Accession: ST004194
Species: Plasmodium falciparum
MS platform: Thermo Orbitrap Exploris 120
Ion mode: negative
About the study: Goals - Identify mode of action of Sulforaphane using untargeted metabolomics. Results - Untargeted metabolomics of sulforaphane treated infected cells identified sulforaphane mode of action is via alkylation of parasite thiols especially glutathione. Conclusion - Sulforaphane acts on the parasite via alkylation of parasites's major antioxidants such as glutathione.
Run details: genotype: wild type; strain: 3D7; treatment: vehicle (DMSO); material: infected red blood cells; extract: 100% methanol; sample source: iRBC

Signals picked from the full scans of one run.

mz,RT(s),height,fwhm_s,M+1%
75.010,339,1.9e5,18,-
125.900,339,9.8e4,44,-
196.867,340,9.8e4,40,-
194.869,340,9.0e4,39,-
292.192,341,9.6e4,35,-
214.833,341,9.6e4,22,-
692.461,341,7.1e4,49,-
325.184,341,6.5e4,35,-
166.054,342,8.2e5,16,-
353.200,342,1.1e5,44,-
213.186,343,1.2e5,47,-
313.078,343,7.9e4,101,-
93.021,343,7.0e4,62,-
585.383,344,1.3e5,21,-
237.109,344,8.0e4,59,-
206.163,344,8.0e4,26,-
228.205,345,5.5e5,50,-
356.171,346,8.1e4,81,-
367.224,347,1.5e5,47,-
270.252,347,6.5e4,29,-
236.105,348,5.5e5,73,-
221.155,348,4.4e5,59,-
319.231,348,2.5e5,52,-
328.155,348,1.2e5,47,-
309.171,348,1.2e5,37,-
329.288,348,9.3e4,34,-
199.170,349,3.4e5,58,-
306.219,349,3.3e5,58,-
327.181,349,1.7e5,33,32
275.093,349,6.8e4,11,-
144.965,350,2.2e5,98,-
764.564,350,2.2e5,26,-
75.010,350,1.2e5,8,-
391.296,350,9.9e4,20,-
221.082,351,3.5e5,40,-
135.971,351,2.0e5,27,-
325.156,351,1.2e5,29,-
239.112,351,1.1e5,34,-
421.227,351,9.9e4,34,-
253.144,351,9.9e4,26,-
279.180,351,3.1e5,53,-
267.109,351,1.5e5,23,-
342.134,351,1.0e5,40,-
664.430,351,9.3e4,28,-
439.329,351,9.1e4,11,-
735.530,351,7.1e4,15,-
185.075,352,7.9e5,5,23
399.250,352,7.9e5,49,26
847.655,352,1.6e5,20,-
307.212,352,1.2e5,29,-
957.694,352,1.1e5,9,-
299.259,352,7.5e4,29,-
115.004,352,7.5e4,16,-
182.009,352,6.5e4,15,-
238.108,353,7.6e5,39,-
873.671,353,4.4e5,20,56
205.160,353,4.2e5,48,-
381.203,353,3.7e5,47,21
235.121,353,3.7e5,58,-
265.148,353,3.1e5,56,-
789.549,353,2.2e5,48,-
311.169,353,1.1e5,46,-
211.098,353,1.1e5,28,-
850.609,353,1.0e5,24,-
261.113,353,8.0e4,30,-
418.187,353,7.6e4,5,-
801.577,353,7.2e4,19,-
903.717,353,7.0e4,13,-
255.224,353,6.6e4,21,-
791.592,353,6.3e4,12,-
875.686,354,7.5e5,18,58
848.603,354,6.1e5,151,-
239.140,354,5.8e5,47,15
389.270,354,2.0e5,45,-
970.708,354,1.8e5,107,-
239.092,354,1.4e5,26,-
137.024,354,1.3e5,15,-
495.323,354,1.1e5,43,50
236.129,354,8.0e4,20,-
496.307,354,7.6e4,12,-
235.170,354,7.0e4,23,-
283.228,354,6.9e4,21,-
763.561,355,4.8e5,35,-
269.103,355,1.8e5,16,-
386.183,355,1.7e5,15,-
295.183,355,1.3e5,42,-
309.175,355,7.3e4,27,-
701.513,355,7.0e4,22,-
310.202,355,6.5e4,10,-
221.118,356,8.2e4,11,-
407.265,356,7.3e4,26,-
192.584,357,7.5e5,5,-
399.188,357,5.0e5,13,17
237.113,357,1.8e5,11,-
584.357,357,1.8e5,11,-
540.331,357,1.7e5,8,-
618.391,357,1.5e5,6,-
194.119,357,1.3e5,14,-
205.867,357,1.3e5,6,-
82.727,357,1.2e5,12,-
848.658,357,1.1e5,15,-
871.655,357,9.6e4,11,-
199.134,357,9.1e4,5,-
107.934,357,9.1e4,9,-
790.551,357,9.0e4,5,-
984.723,357,7.4e4,13,-
267.233,357,7.2e4,17,-
745.513,358,8.1e5,7,65
116.934,358,7.0e5,23,-
82.616,358,2.9e5,12,-
771.568,358,2.8e5,10,54
84.173,358,1.0e5,7,-
207.139,358,8.6e4,27,-
81.059,359,5.0e5,12,-
955.689,359,4.8e5,101,-
757.504,359,4.5e5,5,84
196.984,359,2.3e5,39,-
644.419,359,2.2e5,5,-
699.479,359,1.4e5,22,-
209.155,359,7.7e4,9,-
689.461,360,8.1e5,5,38
193.080,360,7.0e5,5,-
154.087,360,7.0e5,5,-
864.081,360,5.6e5,4,-
843.622,360,4.7e5,3,-
227.092,360,4.2e5,5,-
969.705,360,3.8e5,75,-
871.089,360,3.5e5,3,-
556.325,360,3.1e5,5,-
644.921,360,2.8e5,4,-
186.064,360,2.2e5,5,-
588.307,360,2.1e5,9,-
81.170,360,2.0e5,11,-
418.752,360,1.9e5,4,-
200.088,360,1.8e5,5,-
526.315,360,1.7e5,5,-
448.231,360,1.5e5,6,-
761.511,360,1.3e5,13,-
307.166,360,1.2e5,56,-
92.022,360,1.1e5,8,-
275.186,361,8.1e5,4,-
159.066,361,7.9e5,3,-
494.335,361,6.8e5,5,-
713.474,361,6.7e5,5,28
130.931,361,6.6e5,5,-
214.145,361,5.9e5,6,-
597.305,361,5.7e5,4,-
451.830,361,5.5e5,3,-
226.158,361,5.5e5,4,-
503.352,361,5.4e5,5,-
637.411,361,5.4e5,4,61
720.502,361,5.3e5,5,-
480.309,361,4.7e5,5,-
228.161,361,3.9e5,4,-
440.313,361,3.3e5,5,-
75.501,361,3.1e5,4,-
663.426,361,2.9e5,31,-
619.233,361,2.9e5,4,-
341.281,361,2.8e5,5,-
183.103,361,2.8e5,4,-
261.138,361,2.8e5,5,-
193.072,361,2.2e5,4,-
478.294,361,2.1e5,4,-
173.118,361,2.1e5,5,-
313.239,361,2.1e5,4,-
157.087,361,2.0e5,5,-
467.324,361,1.8e5,6,-
542.347,361,1.8e5,5,-
241.073,361,1.7e5,5,-
268.167,361,1.6e5,4,-
983.720,361,1.4e5,94,-
285.134,361,1.0e5,40,-
142.051,361,9.9e4,10,-
93.020,361,9.0e4,8,-
164.900,362,7.8e5,5,-
522.284,362,7.6e5,4,-
498.257,362,7.3e5,4,23
176.021,362,7.1e5,3,-
298.190,362,6.9e5,4,-
464.302,362,6.2e5,3,25
411.274,362,6.0e5,3,-
448.307,362,5.9e5,4,-
596.403,362,5.5e5,3,-
187.061,362,5.5e5,4,-
359.171,362,5.0e5,5,-
525.235,362,5.0e5,4,-
454.231,362,4.3e5,4,-
224.166,362,4.3e5,3,-
667.924,362,4.3e5,3,87
172.040,362,4.1e5,4,-
226.108,362,3.9e5,6,-
157.051,362,3.6e5,4,-
370.235,362,3.6e5,4,-
369.251,362,3.5e5,3,-
717.484,362,3.5e5,15,67
452.278,362,3.5e5,5,-
517.368,362,3.5e5,5,-
187.097,362,3.4e5,5,-
482.831,362,3.4e5,5,-
152.072,362,3.3e5,5,-
